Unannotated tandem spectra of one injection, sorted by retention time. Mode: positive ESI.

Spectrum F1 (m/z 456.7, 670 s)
> 70 %: 407.6
30–70 %: 287.4,315.5,329.5,347.5,357.5,361.6,375.6,389.6,421.6,456.9
10–30 %: 173.5,255.4,270.5,297.4,343.5,379.6,439.7

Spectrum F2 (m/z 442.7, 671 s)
> 70 %: 361.5,393.6
30–70 %: 173.5,273.4,301.4,315.5,333.5,347.5,365.6,375.6,407.6,425.6
10–30 %: 213.3,255.4,283.4,287.4,442.7,442.8

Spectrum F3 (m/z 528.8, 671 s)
> 70 %: 479.7
30–70 %: 419.6,430.7,447.6,461.7,480.7,493.7
10–30 %: 151.2,327.5,369.5,387.6,401.6,415.6,429.6,437.7,461.7,479.7,493.8,494.7,511.8,528.9,528.9

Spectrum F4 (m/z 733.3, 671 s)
> 70 %: 117.2
30–70 %: 175.3
10–30 %: 115.2,173.5,233.4,291.5,716.2,733.3
≤ 10 %: 118.2,158.3,173.5,176.3,234.4,349.6,717.2

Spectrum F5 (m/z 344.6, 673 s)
> 70 %: 277.5,295.5
30–70 %: 173.5,249.4
10–30 %: 83.2,95.2,100.2,121.2,139.2,160.3,175.3,259.4,278.5,285.4,288.6,296.5,344.7,344.7

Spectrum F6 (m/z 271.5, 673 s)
> 70 %: 221.4
30–70 %: 175.3,193.4
10–30 %: 95.2,119.2,123.2,133.2,203.3,239.4,253.4,257.4
≤ 10 %: 81.2,105.2,107.2,137.2,185.3

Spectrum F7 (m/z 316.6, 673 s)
> 70 %: 316.6
30–70 %: 203.4
10–30 %: 81.2,109.2,111.2,121.2,221.4,249.4,256.4,267.5,316.6
≤ 10 %: 95.2,107.2,133.2,147.3,217.4

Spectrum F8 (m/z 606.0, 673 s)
> 70 %: 277.4
10–30 %: 134.2,245.4,430.7,605.9,606.0
≤ 10 %: 102.2,109.2,121.2,145.2,146.9,153.2,165.3,173.3,173.5,227.3,278.4,539.8,557.8,571.8,573.9,589.9

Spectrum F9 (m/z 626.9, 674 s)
> 70 %: 173.5,578.9
30–70 %: 107.2,173.5,559.8,577.8,591.9,596.0
10–30 %: 95.2,109.2,137.2,193.3,201.3,243.3,263.4,383.6,425.6,508.4,545.8,550.9,578.8,627.1

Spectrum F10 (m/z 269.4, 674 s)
> 70 %: 195.3
10–30 %: 57.1,109.2,135.2,137.2,139.2,149.3,151.3,167.3,191.3,193.4,237.4,269.4
≤ 10 %: 95.2,107.2,251.4

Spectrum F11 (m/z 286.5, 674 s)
> 70 %: 195.3,269.4
10–30 %: 109.2,139.2,193.4
≤ 10 %: 57.1,135.2,137.2,149.3,151.3,167.3,173.5,191.3,236.4,237.4,254.4

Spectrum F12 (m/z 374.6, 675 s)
> 70 %: 275.4
30–70 %: 307.5,374.7
10–30 %: 94.2,173.5,247.4,276.4,293.5,374.7
≤ 10 %: 81.2,109.2,123.2,133.2,137.2,229.4,265.4,308.5,325.5

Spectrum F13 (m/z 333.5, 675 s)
> 70 %: 165.2
10–30 %: 129.2,143.2,175.3,333.7
≤ 10 %: 69.1,83.2,91.1,111.2,157.2,166.2,173.5,189.3,193.3,225.4,301.4,333.5

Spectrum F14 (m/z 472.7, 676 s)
> 70 %: 472.9
30–70 %: 229.4,270.5,423.6
10–30 %: 88.2,109.2,125.2,299.4,313.5,331.5,345.5,363.5,373.5,391.6,391.6,405.6,405.6,423.7,472.7
≤ 10 %: 437.7,455.7

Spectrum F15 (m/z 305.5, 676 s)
> 70 %: 305.5
30–70 %: 173.5,231.4,245.4,273.4,273.5,287.4,305.5
10–30 %: 81.2,95.2,107.2,109.2,119.2,177.3,259.4,305.6

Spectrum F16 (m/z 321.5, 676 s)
> 70 %: 291.5
30–70 %: 81.2,107.2,109.2,109.2,119.2,123.2,131.2,133.2,173.5,179.3,273.5,291.4,305.5
10–30 %: 93.2,151.3

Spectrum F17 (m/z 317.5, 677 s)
> 70 %: 255.4
10–30 %: 167.3,237.4,254.4,269.4
≤ 10 %: 69.1,81.2,95.2,107.2,111.2,173.5,209.4,276.5,317.5,317.5,317.6

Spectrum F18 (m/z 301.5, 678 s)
> 70 %: 255.4
30–70 %: 167.3
10–30 %: 95.2,149.3,209.4,219.4,237.4,253.4,301.6
≤ 10 %: 81.2,97.2,107.2,113.2,173.3,191.3,201.3

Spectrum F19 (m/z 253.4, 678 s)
> 70 %: 167.3
30–70 %: 237.4
10–30 %: 81.2,83.1,93.2,95.2,107.2,113.2,121.2,125.2,149.3,177.3,214.5,223.4
≤ 10 %: 57.1,96.9,146.8,146.8,146.9,191.3,219.0

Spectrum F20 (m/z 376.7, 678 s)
> 70 %: 173.3
30–70 %: 67.1,71.1,81.2,95.2,109.2,125.2,135.3,155.3,159.3,187.3,203.3,241.4,277.5,309.5,345.5
10–30 %: 376.7

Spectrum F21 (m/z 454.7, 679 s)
> 70 %: 405.6
30–70 %: 313.5,345.5,373.5,387.6,387.6,405.6,419.6,437.7
10–30 %: 173.5,285.4,327.5,345.5,359.5,377.6,406.6,413.6,419.7,437.7,454.7,454.7

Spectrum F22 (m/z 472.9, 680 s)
> 70 %: 472.9
30–70 %: 229.4,270.5
10–30 %: 173.5,271.6,363.5,391.6,405.6,423.6,472.7
≤ 10 %: 107.2,109.2,153.2,313.5,345.5,395.6,405.6,423.7,431.6,437.7,441.7,472.7

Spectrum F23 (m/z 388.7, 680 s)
> 70 %: 261.4,289.5
30–70 %: 147.3,307.5,321.5,339.6,388.7
10–30 %: 81.2,95.2,107.2,121.2,165.3,173.5,237.4,243.4,271.4,275.5
≤ 10 %: 115.2,388.7

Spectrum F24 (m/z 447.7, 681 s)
> 70 %: 137.2
30–70 %: 447.7
10–30 %: 415.7
≤ 10 %: 173.5,279.5,416.7,447.6,447.7

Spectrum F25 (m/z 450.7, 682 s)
> 70 %: 101.2,403.6,403.6,435.7
30–70 %: 95.2,165.3,173.5,285.5,341.5,343.5,359.5,385.6,387.6,402.6,417.6,419.6,434.7,435.6

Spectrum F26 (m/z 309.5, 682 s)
> 70 %: 71.2,277.5
30–70 %: 59.1,67.1,81.2,93.2,99.2,107.2,121.2,151.3
10–30 %: 95.2,109.2,135.3,163.3,195.3,309.5

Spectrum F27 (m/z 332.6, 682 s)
> 70 %: 115.2,193.3
30–70 %: 111.2,143.2,147.3,161.2,173.5,225.4,285.5,303.5
10–30 %: 125.2,165.3,175.3,257.4,285.4,303.5

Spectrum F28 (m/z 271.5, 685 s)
> 70 %: 257.4
30–70 %: 175.3,221.4
10–30 %: 81.2,93.2,95.2,109.2,119.2,133.2,137.2,143.2,185.3,193.4,203.3
≤ 10 %: 67.1,123.2

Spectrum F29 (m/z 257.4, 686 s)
> 70 %: 175.3,257.4
30–70 %: 95.2,109.2,119.2,137.2,193.4,221.4,239.4
10–30 %: 69.1,81.2,83.2,93.2,133.2,185.3,203.3
≤ 10 %: 55.1

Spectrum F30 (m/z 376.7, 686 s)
> 70 %: 173.3
30–70 %: 109.2,155.3,187.3,277.5
10–30 %: 67.1,71.1,81.2,95.2,97.2,107.2,125.2,137.2,203.3,309.5,345.5,376.7

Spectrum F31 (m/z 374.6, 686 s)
> 70 %: 275.4
30–70 %: 265.4,307.5
10–30 %: 233.4,276.4,293.5,308.5,339.6
≤ 10 %: 81.2,95.1,247.4,251.4,266.4,279.5,325.5,343.6,374.7,374.7

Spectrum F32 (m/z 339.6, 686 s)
> 70 %: 137.2,275.4,307.5
30–70 %: 191.3,265.4,279.5,289.5
10–30 %: 81.2,93.2,95.1,95.2,107.2,109.2,165.3,205.3,321.6

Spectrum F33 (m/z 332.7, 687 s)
> 70 %: 91.1,241.5
30–70 %: 92.1,206.4,238.4,240.5
10–30 %: 81.2,165.2,188.3,237.4,284.5,301.4,301.5
≤ 10 %: 95.2,187.3,205.4

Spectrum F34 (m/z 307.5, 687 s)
> 70 %: 275.4
30–70 %: 233.4,307.5
10–30 %: 81.2,95.2,107.2,119.2,121.2,133.2,191.3,231.4,247.4,275.5,289.5,289.5,307.5
≤ 10 %: 135.2

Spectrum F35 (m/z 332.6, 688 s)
> 70 %: 332.7
30–70 %: 91.1
10–30 %: 187.3,205.4,237.4,240.5
≤ 10 %: 81.2,95.2,109.2,121.2,139.2,189.4,206.4,207.4,238.4,251.4,283.5

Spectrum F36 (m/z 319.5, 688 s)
> 70 %: 256.4
30–70 %: 238.4,270.4,279.4,287.4,319.5
10–30 %: 95.2,111.2,112.2,181.3,182.3,210.4,237.4,255.4,259.4
≤ 10 %: 191.3,219.3

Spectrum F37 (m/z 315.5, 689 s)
> 70 %: 187.3,205.4
30–70 %: 81.2,95.2,121.2,237.4
10–30 %: 67.1,109.2,131.2,139.2,145.2,189.4,233.4,251.4,267.5
≤ 10 %: 125.2

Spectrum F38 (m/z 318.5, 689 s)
> 70 %: 255.4
10–30 %: 111.2,181.3,209.4,237.4,269.4
≤ 10 %: 81.2,95.2,163.3,219.4,256.4

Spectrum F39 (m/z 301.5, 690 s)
> 70 %: 237.4,255.4
30–70 %: 111.2,181.3
10–30 %: 81.2,95.2,121.2,163.3,209.4,219.4
≤ 10 %: 83.1,93.2,107.2,109.2,173.3,191.3

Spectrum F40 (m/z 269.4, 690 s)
> 70 %: 111.2,181.3,255.4
30–70 %: 163.3,209.4,237.4
10–30 %: 67.1,81.2,83.1,93.2,95.2,107.2,109.2,121.2,191.3,219.4
≤ 10 %: 85.1,115.2

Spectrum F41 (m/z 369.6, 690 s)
> 70 %: 309.5
10–30 %: 151.3,277.5,287.4,310.6,369.6
≤ 10 %: 71.2,81.2,95.2,99.2,107.2,173.5,203.3,319.5,321.5,337.5

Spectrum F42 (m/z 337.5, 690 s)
> 70 %: 113.2,305.5
30–70 %: 337.5
10–30 %: 81.2,85.1,95.1,179.3,193.3,259.4,287.4,306.5
≤ 10 %: 67.1,109.2,123.2,161.3,288.5,319.5

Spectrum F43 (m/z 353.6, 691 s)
> 70 %: 289.5
30–70 %: 321.5
10–30 %: 81.2,95.2,119.2,121.2,133.2,159.3,179.3,243.4,247.4,261.4,261.4,271.4,275.5,303.5,353.7

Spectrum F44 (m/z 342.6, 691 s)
> 70 %: 275.4,279.5
30–70 %: 149.2,229.4,247.4,293.5,325.5
10–30 %: 95.2,191.3,201.4,257.4,276.4,280.5,289.5,311.5,326.5,342.7

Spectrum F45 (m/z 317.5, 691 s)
> 70 %: 255.4
30–70 %: 181.3,237.4,269.4,317.6
10–30 %: 111.2,209.4,317.5
≤ 10 %: 81.2,95.2,121.2,163.3,173.5,268.5,285.4,317.5

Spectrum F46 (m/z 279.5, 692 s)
> 70 %: 279.4
30–70 %: 219.3
10–30 %: 201.2,279.5
≤ 10 %: 67.1,69.1,81.2,95.2,109.2,131.2,133.2,149.2,173.5,202.2,205.3,219.4,219.4,220.3,247.4,247.4,279.5

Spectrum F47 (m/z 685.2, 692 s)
> 70 %: 685.2
10–30 %: 120.2,173.5,402.7
≤ 10 %: 81.2,95.2,97.2,107.2,109.2,125.2,126.1,135.3,147.2,153.2,233.4,251.4,283.5,342.6,370.6,403.7,551.2,654.0

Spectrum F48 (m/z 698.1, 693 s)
> 70 %: 120.2,173.5,173.5
10–30 %: 107.2,109.2,121.2,133.2,143.2,145.2,149.2,159.2,165.3,169.3,189.3,251.5,384.2,388.6,465.7,521.2,612.9,698.0,698.0

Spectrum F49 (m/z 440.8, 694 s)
> 70 %: 173.3,340.6
30–70 %: 115.2,391.6,423.8
10–30 %: 109.2,117.2,121.2,173.5,299.5,309.5,313.5,331.5,341.6,349.5,359.5,373.6,423.7,424.8
≤ 10 %: 440.8

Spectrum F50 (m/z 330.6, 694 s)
> 70 %: 330.6
30–70 %: 121.2,263.5,281.5
10–30 %: 81.2,95.2,109.2,135.3,139.2,173.5,217.4,221.4,235.4,271.4,295.5,299.5

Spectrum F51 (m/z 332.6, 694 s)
> 70 %: 187.3,237.4
30–70 %: 205.4,283.5
10–30 %: 67.1,81.2,95.2,109.2,121.2,189.4,207.4,233.4,238.4,239.4,251.4,269.4,332.7

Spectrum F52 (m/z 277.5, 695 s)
> 70 %: 89.1
30–70 %: 57.1,71.2,151.2
10–30 %: 85.2,133.2,277.4
≤ 10 %: 69.1,93.2,107.2,130.2,173.5,245.4,277.5,277.5

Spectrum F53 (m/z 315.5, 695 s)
> 70 %: 267.5
30–70 %: 81.2,95.2,121.2,187.3,205.4,237.4,239.4
10–30 %: 67.1,107.2,109.2,189.4,233.4,251.4,269.4,315.5

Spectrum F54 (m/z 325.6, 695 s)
> 70 %: 293.5
30–70 %: 109.2,163.3,275.5
10–30 %: 67.1,71.2,81.2,83.2,93.2,95.2,97.2,107.2,125.2,139.2,307.5,325.6
≤ 10 %: 81.1

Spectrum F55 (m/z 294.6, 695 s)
> 70 %: 89.1,151.2
30–70 %: 71.2,277.5
10–30 %: 57.1,85.2,109.2,133.2,149.3,173.5,235.4,277.5
≤ 10 %: 81.2,95.2,137.2,262.4

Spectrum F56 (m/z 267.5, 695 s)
> 70 %: 235.4,267.5
30–70 %: 81.2,95.2,239.4
10–30 %: 57.1,67.1,93.2,107.2,109.2,119.2,121.2,133.2,147.3,189.4,207.4
≤ 10 %: 146.9

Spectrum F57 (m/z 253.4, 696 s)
> 70 %: 235.4
10–30 %: 81.2,95.2,109.2,123.2,133.2,189.4,207.4,253.4
≤ 10 %: 93.2,97.2,107.2,119.2,173.5,193.4,221.4

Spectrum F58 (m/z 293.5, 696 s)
> 70 %: 191.3,293.5
30–70 %: 95.1,95.2,163.3,261.4,275.5
10–30 %: 81.2,93.2,107.2,121.2,145.2,177.3,233.4,235.4,293.5

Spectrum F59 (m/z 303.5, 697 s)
> 70 %: 303.6
30–70 %: 236.4
10–30 %: 173.5,254.4,272.5,303.5,303.5
≤ 10 %: 84.9,95.2,109.2,173.6,190.4,201.3,243.4,243.4,268.5,271.4,290.2

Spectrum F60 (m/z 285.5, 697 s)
> 70 %: 235.4
10–30 %: 133.2,189.4,207.4,217.4,253.4
≤ 10 %: 95.2,109.2,119.2,123.2,137.2,147.3,151.3,199.3,267.5,271.5

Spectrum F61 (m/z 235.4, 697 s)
> 70 %: 235.4
30–70 %: 133.2,189.4
10–30 %: 67.1,81.2,91.1,93.2,95.2,105.2,119.2,123.2,137.2,147.3,151.3,207.4,217.4
≤ 10 %: 58.0,58.0,88.0

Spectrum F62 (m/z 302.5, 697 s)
> 70 %: 235.4,302.6
10–30 %: 189.4,207.4,253.4,271.5
≤ 10 %: 95.2,109.2,119.2,133.2,173.5,217.4,236.4,243.4,267.5,285.5

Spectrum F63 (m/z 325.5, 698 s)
> 70 %: 209.3,237.3,293.5
10–30 %: 67.1,71.2,81.2,83.2,109.2,125.2,163.3,193.3,269.4,275.5,293.5,307.5,325.6
≤ 10 %: 81.1,181.2

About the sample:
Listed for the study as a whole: Synechococcus, environmental samples
Mass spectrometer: Orbitrap ID-X
Method: Orbitrap ID-X, positive mode, MS2
Extract: PPL solid-phase extraction
Dataset: DOM Interlab-LCMS 2021 - lab13
Tags: DOM, Interlab study
